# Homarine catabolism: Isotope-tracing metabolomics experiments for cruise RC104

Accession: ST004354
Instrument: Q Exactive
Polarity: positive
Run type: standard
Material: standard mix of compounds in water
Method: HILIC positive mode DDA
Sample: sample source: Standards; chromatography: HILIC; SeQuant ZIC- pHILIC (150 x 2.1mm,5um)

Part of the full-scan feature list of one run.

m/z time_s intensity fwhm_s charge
170.0270 834 8.2e3 25 -
117.1025 836 1.0e4 32 -
167.0128 836 7.8e3 12 -
354.1257 837 2.8e4 14 -
370.1032 837 1.2e4 14 -
321.9009 837 1.0e4 29 -
95.5460 837 1.0e4 58 -
73.0782 837 7.4e3 10 -
304.9368 838 2.6e4 85 -
138.0662 838 2.1e4 72 -
143.0665 838 1.7e4 29 -
313.1116 838 1.5e4 14 -
184.1808 838 1.1e4 31 -
335.0810 838 9.2e3 14 -
122.6884 838 8.7e3 15 -
253.9523 838 8.2e3 48 -
436.3418 838 8.2e3 34 -
450.9069 838 7.4e3 17 -
243.1088 838 7.4e3 14 -
117.0661 840 8.0e3 77 -
290.2688 840 7.9e3 22 -
330.9751 840 7.5e3 21 -
96.0449 840 6.5e3 10 -
245.1244 841 1.6e4 15 -
88.0887 841 1.1e4 29 -
104.1635 841 9.9e3 19 -
77.0393 841 9.6e3 75 -
126.0350 841 9.6e3 25 -
268.9771 841 8.7e3 48 -
178.9627 841 8.1e3 39 -
199.0241 841 7.6e3 21 -
398.9356 841 7.1e3 11 -
210.0583 842 8.6e3 22 -
225.9840 842 7.8e3 19 -
220.9901 844 7.7e3 22 -
184.0733 844 6.5e3 14 -
95.0485 845 3.2e4 8 -
496.9173 845 1.9e4 76 -
285.9885 845 8.8e3 26 -
99.9710 845 8.0e3 14 -
